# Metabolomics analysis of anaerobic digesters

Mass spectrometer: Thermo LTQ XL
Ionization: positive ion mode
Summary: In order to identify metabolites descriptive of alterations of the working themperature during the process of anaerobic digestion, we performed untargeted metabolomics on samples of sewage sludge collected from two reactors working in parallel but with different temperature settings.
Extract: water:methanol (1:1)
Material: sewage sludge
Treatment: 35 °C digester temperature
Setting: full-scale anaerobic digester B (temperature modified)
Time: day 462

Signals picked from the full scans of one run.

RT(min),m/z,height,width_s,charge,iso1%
10.63,353.006,5.5e4,22,-,-
10.63,187.032,4.4e4,24,-,-
10.63,268.973,3.9e4,20,-,-
10.63,90.976,3.5e4,17,-,-
10.63,406.073,2.8e4,37,-,-
10.64,679.015,1.6e5,20,-,-
10.64,269.006,1.4e5,23,-,-
10.64,268.991,1.3e5,14,-,-
10.64,271.002,1.2e5,29,-,-
10.64,268.982,4.7e4,21,-,-
10.64,351.011,4.0e4,16,-,-
10.64,332.074,3.9e4,16,-,-
10.64,268.935,2.7e4,18,-,-
10.66,187.069,5.2e4,35,-,-
10.66,413.086,2.8e4,7,-,-
10.66,625.986,2.8e4,10,-,-
10.66,490.963,2.7e4,23,-,-
10.66,105.242,2.0e4,18,-,-
10.66,311.095,1.9e4,9,-,-
10.67,186.975,4.8e4,23,-,-
10.67,105.017,3.5e4,7,-,-
10.67,269.126,3.0e4,36,-,-
10.67,392.096,1.8e4,4,-,-
10.69,352.005,2.6e5,28,-,-
10.69,254.983,4.9e4,10,-,-
10.69,269.016,4.1e4,14,-,-
10.69,680.019,3.6e4,21,-,-
10.69,187.014,2.5e4,10,-,-
10.70,584.984,3.4e4,23,-,-
10.70,105.039,2.4e4,25,-,-
10.72,104.977,1.0e5,13,-,-
10.72,105.007,9.1e4,10,-,-
10.72,105.016,2.3e4,26,-,-
10.72,172.980,2.3e4,14,-,-
10.73,104.961,1.1e5,35,-,-
10.73,761.018,7.3e4,17,-,-
10.73,435.009,5.5e4,14,-,-
10.73,287.115,4.6e4,17,-,-
10.73,61.310,3.0e4,55,-,-
10.73,222.005,2.3e4,6,-,-
10.74,104.989,3.0e5,10,-,-
10.74,105.023,1.1e5,7,-,-
10.74,82.026,1.1e5,32,-,-
10.74,105.008,8.5e4,6,-,-
10.74,74.096,4.4e4,19,-,-
10.74,194.807,2.4e4,45,-,-
10.74,432.989,2.1e4,13,-,-
10.74,263.084,2.0e4,7,-,-
10.76,186.999,2.7e5,32,-,-
10.76,268.992,1.5e5,23,-,-
10.76,166.016,7.0e4,25,-,-
10.76,350.994,4.3e4,29,-,-
10.77,331.077,4.5e4,8,-,-
10.77,165.016,3.4e4,17,-,-
10.77,120.519,1.4e4,14,-,-
10.79,434.008,1.7e5,30,-,-
10.79,543.982,3.7e4,16,-,-
10.79,350.991,3.5e4,16,-,-
10.79,392.096,1.7e4,7,-,-
10.80,269.009,5.9e4,27,-,-
10.80,530.980,2.4e4,20,-,-
10.80,104.743,1.7e4,23,-,-
10.82,408.960,4.1e4,5,-,-
10.82,65.012,2.9e4,36,-,-
10.83,105.023,1.0e5,13,-,-
10.83,105.008,7.1e4,10,-,-
10.83,105.117,2.2e4,29,-,-
10.85,80.948,1.3e5,6,-,-
10.85,326.957,4.2e4,20,-,-
10.85,413.085,3.8e4,51,-,-
10.86,187.004,7.4e4,26,-,-
10.87,410.930,4.1e4,16,-,-
10.87,595.197,3.3e4,22,-,-
10.87,326.067,3.3e4,24,-,-
10.87,308.104,2.6e4,11,-,-
10.87,192.141,2.0e4,4,-,-
10.89,142.938,1.8e5,12,-,-
10.89,246.923,1.5e5,12,-,-
10.89,258.131,9.0e4,10,-,-
10.89,269.013,5.1e4,25,-,-
10.89,585.973,2.5e4,8,-,-
10.90,574.935,2.0e4,12,-,-
10.90,105.242,1.8e4,5,-,-
10.90,93.809,1.8e4,25,-,-
10.92,332.074,4.2e4,16,-,-
10.92,105.003,4.2e4,29,-,-
10.92,64.030,3.1e4,4,-,-
10.92,90.976,2.3e4,6,-,-
10.93,164.920,1.3e5,17,-,-
10.93,62.060,3.0e4,8,-,-
10.93,492.932,2.5e4,16,-,-
10.95,64.017,5.2e4,7,-,-
10.95,374.963,2.9e4,23,-,-
10.96,244.954,1.2e5,63,-,-
10.96,328.927,7.2e4,13,-,-
10.96,120.519,1.3e4,12,-,-
10.98,450.649,5.9e4,13,-,-
10.98,594.204,4.8e4,22,-,-
10.98,268.985,2.9e4,17,-,-
10.98,311.095,2.4e4,6,-,-
